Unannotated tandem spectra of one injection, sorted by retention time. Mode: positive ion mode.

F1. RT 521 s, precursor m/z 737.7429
BEGIN PEAKS
737.7485 ... 999
102.1282 ... 280
88.1133 ... 240
650.6529 ... 149
702.5645 ... 115
632.6275 ... 94
720.5951 ... 93
579.5202 ... 79
620.6334 ... 47
619.6290 ... 34
579.5488 ... 33
618.6146 ... 30
638.6450 ... 28
630.6064 ... 27
431.2828 ... 23
720.4803 ... 22
702.5425 ... 22
719.5582 ... 15
563.4438 ... 13
59.0609 ... 12
END PEAKS

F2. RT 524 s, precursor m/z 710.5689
BEGIN PEAKS
633.5228 ... 999
577.4603 ... 310
710.5679 ... 210
575.4464 ... 78
311.1647 ... 63
521.3990 ... 56
620.5164 ... 33
END PEAKS

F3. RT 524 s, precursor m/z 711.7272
BEGIN PEAKS
634.5243 ... 999
578.4651 ... 288
633.5197 ... 57
522.3958 ... 57
576.4449 ... 54
311.1641 ... 45
312.1700 ... 34
END PEAKS

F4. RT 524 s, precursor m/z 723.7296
BEGIN PEAKS
723.7302 ... 999
88.1133 ... 355
618.6172 ... 235
636.6265 ... 83
264.2697 ... 41
600.6046 ... 22
706.4817 ... 15
END PEAKS

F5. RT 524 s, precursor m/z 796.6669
BEGIN PEAKS
796.6700 ... 999
736.5984 ... 442
523.4050 ... 387
497.3864 ... 269
577.5195 ... 184
184.0720 ... 158
734.5966 ... 68
735.5817 ... 49
579.5273 ... 43
747.6047 ... 39
496.4130 ... 38
578.5108 ... 36
745.5120 ... 29
430.3641 ... 27
522.4354 ... 26
522.4116 ... 23
418.3244 ... 22
418.3355 ... 22
495.3649 ... 19
491.3774 ... 19
578.5308 ... 16
END PEAKS

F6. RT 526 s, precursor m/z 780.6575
BEGIN PEAKS
780.6611 ... 999
745.6160 ... 236
479.3712 ... 169
605.5484 ... 147
184.0725 ... 114
763.6400 ... 112
721.4751 ... 111
481.3858 ... 106
493.3380 ... 90
597.4920 ... 82
721.4518 ... 66
257.1174 ... 62
507.3952 ... 61
720.6264 ... 59
88.1128 ... 58
575.4915 ... 45
551.5059 ... 34
239.0405 ... 27
629.5417 ... 26
146.9801 ... 26
597.4701 ... 25
521.3983 ... 24
507.4147 ... 23
519.4439 ... 19
453.3553 ... 18
778.1598 ... 17
745.6644 ... 17
633.5244 ... 16
END PEAKS

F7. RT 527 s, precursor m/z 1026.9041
BEGIN PEAKS
618.6149 ... 999
636.6290 ... 385
600.6061 ... 84
1026.8964 ... 67
264.2702 ... 47
END PEAKS

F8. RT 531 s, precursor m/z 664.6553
BEGIN PEAKS
646.6435 ... 999
664.6522 ... 885
298.3089 ... 81
263.2559 ... 52
262.2521 ... 51
552.3326 ... 48
628.6480 ... 40
608.4004 ... 40
395.2596 ... 35
282.2821 ... 34
369.3501 ... 34
298.3160 ... 30
END PEAKS

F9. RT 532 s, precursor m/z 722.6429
BEGIN PEAKS
705.4952 ... 999
722.6481 ... 444
635.5379 ... 315
579.3564 ... 86
88.1135 ... 83
620.5191 ... 67
102.1286 ... 45
END PEAKS

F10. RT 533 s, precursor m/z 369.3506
BEGIN PEAKS
266.9795 ... 999
369.3489 ... 992
161.1356 ... 214
164.9524 ... 170
192.9512 ... 112
192.9720 ... 112
109.1048 ... 102
147.1171 ... 90
241.0762 ... 84
182.9743 ... 82
175.1476 ... 53
95.0976 ... 52
END PEAKS

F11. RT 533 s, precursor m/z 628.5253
BEGIN PEAKS
369.3499 ... 999
411.3420 ... 154
371.0970 ... 146
355.0618 ... 119
628.5328 ... 95
611.4858 ... 94
611.5209 ... 94
147.1138 ... 84
229.1960 ... 77
223.0596 ... 57
223.0744 ... 57
383.3323 ... 49
233.2197 ... 39
END PEAKS

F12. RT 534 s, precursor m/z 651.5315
BEGIN PEAKS
633.6359 ... 999
264.2686 ... 437
632.6339 ... 282
265.2715 ... 209
615.6223 ... 100
282.2762 ... 67
651.5383 ... 42
283.2862 ... 36
278.2811 ... 36
252.2672 ... 33
603.6293 ... 32
END PEAKS

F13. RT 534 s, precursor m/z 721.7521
BEGIN PEAKS
721.7540 ... 999
88.1136 ... 307
580.5439 ... 194
102.1310 ... 113
676.6578 ... 94
59.0640 ... 82
369.3600 ... 52
423.3502 ... 37
370.3466 ... 35
580.5198 ... 33
635.6364 ... 23
114.1473 ... 19
END PEAKS

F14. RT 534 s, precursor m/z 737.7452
BEGIN PEAKS
737.7473 ... 999
88.1134 ... 345
632.6303 ... 253
650.6469 ... 94
614.6210 ... 43
264.2683 ... 38
702.5845 ... 16
720.5881 ... 16
END PEAKS

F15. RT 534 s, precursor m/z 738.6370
BEGIN PEAKS
88.1131 ... 999
738.6317 ... 819
633.6400 ... 630
619.5107 ... 557
651.6378 ... 336
632.6299 ... 277
89.1159 ... 208
264.2686 ... 123
721.5886 ... 114
615.6183 ... 112
265.2694 ... 101
632.6074 ... 85
563.4420 ... 67
348.3260 ... 53
720.5218 ... 45
END PEAKS

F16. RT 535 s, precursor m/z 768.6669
BEGIN PEAKS
768.6683 ... 999
467.3731 ... 283
119.0274 ... 251
708.5846 ... 239
495.4071 ... 230
184.0732 ... 228
579.5464 ... 153
627.5284 ... 127
579.5149 ... 78
88.1153 ... 71
620.5688 ... 63
766.2007 ... 47
732.5483 ... 46
119.1285 ... 28
END PEAKS

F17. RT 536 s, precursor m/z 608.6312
BEGIN PEAKS
608.6302 ... 999
590.6218 ... 382
268.2990 ... 295
340.3543 ... 113
286.3082 ... 51
END PEAKS

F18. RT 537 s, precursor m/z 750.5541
BEGIN PEAKS
750.5532 ... 999
633.6337 ... 107
88.1138 ... 105
432.3526 ... 78
651.6261 ... 64
264.2646 ... 61
343.1547 ... 52
433.3617 ... 52
434.3577 ... 46
632.6527 ... 36
733.4877 ... 34
310.3177 ... 33
632.6025 ... 32
450.3733 ... 30
452.3668 ... 27
391.2929 ... 25
163.0753 ... 24
451.3625 ... 20
632.6273 ... 16
265.2694 ... 15
387.2873 ... 12
733.5201 ... 9
421.3036 ... 6
END PEAKS

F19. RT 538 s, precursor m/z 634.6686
BEGIN PEAKS
616.6369 ... 999
268.2995 ... 685
265.2709 ... 262
264.2674 ... 201
286.3094 ... 105
266.2768 ... 93
366.3706 ... 54
284.2865 ... 38
253.2725 ... 35
283.2808 ... 33
604.6273 ... 31
632.6218 ... 31
END PEAKS

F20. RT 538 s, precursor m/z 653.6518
BEGIN PEAKS
635.6393 ... 999
653.6518 ... 264
265.2712 ... 154
266.2775 ... 115
264.2676 ... 90
617.6310 ... 70
634.6325 ... 66
283.2836 ... 46
633.6324 ... 46
267.2773 ... 34
END PEAKS

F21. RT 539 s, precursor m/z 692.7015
BEGIN PEAKS
692.7010 ... 999
657.5758 ... 164
59.0632 ... 137
674.6434 ... 131
368.3815 ... 44
339.2939 ... 42
634.6558 ... 36
393.3398 ... 34
307.2568 ... 24
264.2667 ... 23
629.6436 ... 22
675.6551 ... 15
674.6796 ... 15
616.6210 ... 14
83.0876 ... 10
307.2821 ... 5
END PEAKS

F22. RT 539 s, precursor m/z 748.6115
BEGIN PEAKS
748.6091 ... 999
432.3488 ... 143
432.3656 ... 118
450.3568 ... 98
341.0888 ... 42
450.3718 ... 39
730.5953 ... 34
492.3735 ... 28
688.6002 ... 22
184.0772 ... 17
688.5706 ... 11
746.1840 ... 6
END PEAKS

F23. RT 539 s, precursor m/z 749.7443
BEGIN PEAKS
632.6298 ... 999
650.6365 ... 260
264.2668 ... 253
432.3466 ... 219
749.7462 ... 203
433.3545 ... 145
614.6199 ... 111
493.3756 ... 73
451.3569 ... 64
689.5942 ... 58
282.2791 ... 57
641.5738 ... 49
450.3677 ... 49
252.2728 ... 43
650.6768 ... 31
END PEAKS

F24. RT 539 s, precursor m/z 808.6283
BEGIN PEAKS
748.6083 ... 999
184.0745 ... 163
432.3492 ... 137
670.5746 ... 55
450.3640 ... 52
749.4902 ... 40
535.4354 ... 31
END PEAKS

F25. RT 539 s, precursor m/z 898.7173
BEGIN PEAKS
898.7222 ... 999
811.5889 ... 162
184.0717 ... 109
881.7636 ... 47
575.5102 ... 25
601.5102 ... 19
672.6247 ... 14
791.5505 ... 7
END PEAKS

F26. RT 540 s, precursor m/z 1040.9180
BEGIN PEAKS
632.6320 ... 999
650.6402 ... 465
614.6254 ... 73
264.2694 ... 72
487.3775 ... 40
END PEAKS

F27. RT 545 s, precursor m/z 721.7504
BEGIN PEAKS
721.7498 ... 999
88.1137 ... 393
634.6467 ... 150
686.6194 ... 37
580.5358 ... 31
616.6394 ... 29
END PEAKS

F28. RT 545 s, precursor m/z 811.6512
BEGIN PEAKS
709.3780 ... 999
184.0732 ... 789
751.6296 ... 359
185.0781 ... 94
794.6391 ... 65
752.5252 ... 55
693.3556 ... 48
600.5038 ... 46
808.8032 ... 42
END PEAKS

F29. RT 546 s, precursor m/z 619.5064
BEGIN PEAKS
619.5076 ... 999
563.4433 ... 197
297.1477 ... 183
507.3783 ... 27
353.2168 ... 24
241.0879 ... 20
413.3378 ... 12
151.0794 ... 12
535.4419 ... 11
353.1964 ... 10
401.3477 ... 10
617.5343 ... 9
562.4335 ... 9
559.2450 ... 9
299.1671 ... 8
243.1015 ... 8
228.2676 ... 7
296.1311 ... 6
269.1587 ... 6
END PEAKS

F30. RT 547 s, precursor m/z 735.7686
BEGIN PEAKS
576.5049 ... 999
735.7660 ... 594
575.5018 ... 328
462.3635 ... 195
461.3614 ... 153
102.1276 ... 121
438.3677 ... 114
437.3593 ... 105
88.1135 ... 102
464.3730 ... 80
700.5931 ... 65
648.6830 ... 63
548.4715 ... 58
435.3408 ... 46
184.0747 ... 41
547.4826 ... 39
437.3756 ... 37
436.3398 ... 33
263.2375 ... 31
END PEAKS

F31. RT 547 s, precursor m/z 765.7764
BEGIN PEAKS
765.7699 ... 999
102.1279 ... 679
580.5333 ... 594
648.6608 ... 134
646.6431 ... 125
88.1133 ... 96
264.2668 ... 78
447.3121 ... 43
747.6768 ... 41
730.6091 ... 41
676.4532 ... 39
579.5683 ... 36
446.3759 ... 32
647.6600 ... 26
END PEAKS

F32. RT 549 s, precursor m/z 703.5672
BEGIN PEAKS
703.5707 ... 999
184.0731 ... 197
465.3770 ... 76
685.5543 ... 46
297.2810 ... 46
335.2148 ... 44
583.1533 ... 43
696.6659 ... 35
355.0792 ... 33
563.4264 ... 21
446.1270 ... 19
124.9984 ... 10
END PEAKS

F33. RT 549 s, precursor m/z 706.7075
BEGIN PEAKS
369.3502 ... 999
706.7141 ... 490
671.5905 ... 448
689.6136 ... 200
339.2899 ... 150
407.3465 ... 138
689.7310 ... 120
688.6945 ... 120
184.0752 ... 88
689.5799 ... 80
647.5810 ... 77
385.3412 ... 67
367.3378 ... 58
647.5530 ... 58
147.1124 ... 55
407.3670 ... 46
316.2879 ... 41
161.1334 ... 39
273.2538 ... 38
591.4816 ... 37
259.2450 ... 37
88.1114 ... 36
END PEAKS

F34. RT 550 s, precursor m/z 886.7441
BEGIN PEAKS
886.7424 ... 999
589.4809 ... 311
869.7161 ... 269
599.5040 ... 156
587.4641 ... 117
601.5160 ... 101
613.4836 ... 81
575.5020 ... 73
615.4975 ... 40
591.5000 ... 39
573.4696 ... 28
277.2084 ... 17
573.4940 ... 14
784.5797 ... 14
851.6942 ... 14
851.7283 ... 13
184.0746 ... 11
179.1596 ... 11
END PEAKS

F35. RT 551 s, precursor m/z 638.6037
BEGIN PEAKS
638.6031 ... 999
621.5863 ... 237
621.3151 ... 177
603.5291 ... 123
307.2622 ... 102
603.5592 ... 87
565.2520 ... 85
384.3412 ... 70
116.1084 ... 58
297.2869 ... 51
354.3376 ... 50
359.3579 ... 45
620.5892 ... 44
339.3099 ... 44
263.2374 ... 39
382.3621 ... 35
341.2958 ... 33
621.2966 ... 30
223.0553 ... 27
307.2766 ... 21
383.3339 ... 17
372.3493 ... 11
END PEAKS

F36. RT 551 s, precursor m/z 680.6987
BEGIN PEAKS
663.4495 ... 999
607.3907 ... 265
551.3260 ... 250
680.6968 ... 238
495.2664 ... 211
662.6637 ... 122
369.3478 ... 99
439.1966 ... 52
59.0635 ... 48
367.3390 ... 47
END PEAKS

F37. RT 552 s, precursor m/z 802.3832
BEGIN PEAKS
802.3826 ... 999
184.0762 ... 68
742.4299 ... 35
715.4647 ... 34
124.9976 ... 14
END PEAKS

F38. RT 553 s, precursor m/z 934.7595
BEGIN PEAKS
934.7672 ... 999
917.7770 ... 57
874.5690 ... 54
869.7270 ... 54
899.7635 ... 46
619.5344 ... 45
693.3488 ... 42
615.4947 ... 40
410.3518 ... 38
617.4971 ... 36
601.5160 ... 35
184.0757 ... 33
88.1112 ... 30
874.5220 ... 29
917.7134 ... 28
917.7496 ... 25
617.5218 ... 25
661.4745 ... 23
636.5557 ... 23
839.7137 ... 22
582.6693 ... 22
874.4658 ... 20
839.6906 ... 20
599.5078 ... 19
635.5146 ... 17
619.4540 ... 17
899.7841 ... 14
861.5697 ... 13
END PEAKS

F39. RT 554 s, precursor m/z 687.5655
BEGIN PEAKS
687.5693 ... 999
652.6028 ... 129
652.6434 ... 39
370.3559 ... 30
369.3497 ... 30
670.6113 ... 29
372.2885 ... 22
636.3697 ... 21
387.3648 ... 17
303.2304 ... 12
344.0197 ... 10
203.1718 ... 8
END PEAKS

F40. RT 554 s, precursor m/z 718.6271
BEGIN PEAKS
718.6272 ... 999
701.5966 ... 78
683.5884 ... 64
683.6253 ... 51
184.0699 ... 46
440.4023 ... 31
701.4935 ... 26
412.3933 ... 20
445.3810 ... 10
403.3821 ... 10
END PEAKS

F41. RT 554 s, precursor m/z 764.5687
BEGIN PEAKS
764.5800 ... 999
579.5330 ... 672
102.1275 ... 119
184.0710 ... 57
340.2866 ... 50
549.4978 ... 26
END PEAKS

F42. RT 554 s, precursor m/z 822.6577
BEGIN PEAKS
822.6553 ... 999
804.7232 ... 174
525.3883 ... 173
633.5797 ... 169
599.5146 ... 157
161.1341 ... 85
527.4162 ... 70
549.4747 ... 65
537.4888 ... 65
184.0764 ... 53
523.4283 ... 51
769.5974 ... 46
59.0641 ... 43
523.3677 ... 38
521.4129 ... 38
671.5974 ... 29
518.4957 ... 25
88.1140 ... 21
523.3974 ... 19
805.6663 ... 16
518.5117 ... 13
205.1895 ... 8
END PEAKS

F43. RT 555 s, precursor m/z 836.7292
BEGIN PEAKS
836.7251 ... 999
563.4631 ... 372
537.4493 ... 280
591.4969 ... 260
549.4860 ... 241
819.7089 ... 173
523.4735 ... 161
565.4808 ... 141
716.4649 ... 106
577.5136 ... 84
184.0730 ... 67
491.4054 ... 51
597.4835 ... 49
517.4212 ... 38
776.6400 ... 37
776.6019 ... 31
337.2739 ... 24
541.4190 ... 22
571.4723 ... 22
776.6766 ... 22
653.5925 ... 21
551.5049 ... 20
715.4493 ... 16
619.5178 ... 16
716.5167 ... 16
599.5024 ... 16
776.4957 ... 16
569.4597 ... 15
END PEAKS

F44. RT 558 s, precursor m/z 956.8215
BEGIN PEAKS
956.8160 ... 999
429.3757 ... 201
939.7357 ... 57
445.3671 ... 56
88.1143 ... 55
647.4991 ... 53
953.7259 ... 46
921.6879 ... 43
645.4929 ... 42
921.7609 ... 40
896.5102 ... 27
855.7184 ... 21
683.5176 ... 19
611.4757 ... 18
924.7626 ... 16
866.7250 ... 16
939.7169 ... 11
939.7679 ... 11
313.2706 ... 10
647.5164 ... 9
645.4746 ... 9
603.5188 ... 7
END PEAKS

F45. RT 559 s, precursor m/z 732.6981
BEGIN PEAKS
732.6971 ... 999
88.1129 ... 167
184.0720 ... 154
697.6130 ... 46
367.3296 ... 35
337.2734 ... 34
672.5922 ... 32
369.3557 ... 21
715.5787 ... 14
715.6693 ... 14
714.4390 ... 14
341.2601 ... 10
551.4979 ... 10
185.0719 ... 9
433.3614 ... 8
431.3797 ... 8
399.3153 ... 8
339.2724 ... 7
102.1320 ... 7
435.3828 ... 6
END PEAKS

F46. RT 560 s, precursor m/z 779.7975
BEGIN PEAKS
744.6224 ... 999
779.7944 ... 382
102.1285 ... 149
474.3312 ... 130
762.6499 ... 116
762.6195 ... 113
221.0468 ... 84
492.3451 ... 78
732.5861 ... 63
222.0492 ... 60
660.6611 ... 51
237.0422 ... 49
491.3282 ... 49
720.4704 ... 49
473.3330 ... 49
193.0193 ... 46
761.6393 ... 44
508.3309 ... 42
491.3422 ... 42
238.0413 ... 40
550.4917 ... 34
726.6119 ... 33
462.2865 ... 32
END PEAKS

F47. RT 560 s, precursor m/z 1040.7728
BEGIN PEAKS
1040.7747 ... 999
428.3630 ... 681
487.3737 ... 594
503.3669 ... 312
488.3902 ... 145
427.3562 ... 140
431.3463 ... 129
1023.7226 ... 89
987.7574 ... 70
1022.6933 ... 62
445.3649 ... 53
503.3958 ... 46
1023.8851 ... 44
591.5016 ... 40
1034.8339 ... 36
184.0702 ... 28
601.5237 ... 27
488.3736 ... 25
443.3416 ... 23
443.3663 ... 23
88.1130 ... 22
165.0906 ... 21
END PEAKS

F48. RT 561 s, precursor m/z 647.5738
BEGIN PEAKS
647.5670 ... 999
369.3456 ... 201
279.2328 ... 34
279.1866 ... 31
379.3425 ... 22
107.0866 ... 17
189.1692 ... 15
247.2395 ... 12
645.3793 ... 9
549.4556 ... 9
371.3096 ... 7
273.2582 ... 6
END PEAKS

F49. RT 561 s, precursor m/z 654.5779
BEGIN PEAKS
369.3528 ... 999
654.5747 ... 536
269.2166 ... 88
637.3065 ... 77
637.5779 ... 77
367.3364 ... 70
637.6053 ... 69
637.6456 ... 61
269.1456 ... 50
135.1176 ... 42
189.1596 ... 42
287.3050 ... 41
487.3252 ... 40
325.2149 ... 33
END PEAKS

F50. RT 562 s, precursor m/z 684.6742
BEGIN PEAKS
684.6716 ... 999
370.3542 ... 181
371.3570 ... 159
467.4066 ... 133
367.3417 ... 83
439.3871 ... 76
369.3572 ... 60
649.5867 ... 60
369.3441 ... 59
649.5641 ... 43
368.3387 ... 32
411.3444 ... 27
666.6807 ... 26
624.3189 ... 25
580.5504 ... 24
313.2717 ... 24
428.3721 ... 21
387.3559 ... 20
386.3509 ... 20
355.0667 ... 13
341.0154 ... 12
257.2245 ... 11
439.3590 ... 11
467.4387 ... 7
369.3839 ... 6
END PEAKS

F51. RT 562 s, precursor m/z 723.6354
BEGIN PEAKS
723.6341 ... 999
88.1131 ... 291
688.6290 ... 136
636.6540 ... 102
636.6725 ... 97
663.4621 ... 96
268.2961 ... 61
59.0617 ... 58
663.4226 ... 41
59.0679 ... 32
450.3646 ... 30
688.6649 ... 28
660.6816 ... 27
339.2944 ... 26
177.1638 ... 19
618.6376 ... 18
102.1241 ... 11
184.0771 ... 10
700.6497 ... 9
END PEAKS

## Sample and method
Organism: Homo sapiens
Material: plasma
Time: visit 4
Clinical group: metabolic syndrome
Dataset: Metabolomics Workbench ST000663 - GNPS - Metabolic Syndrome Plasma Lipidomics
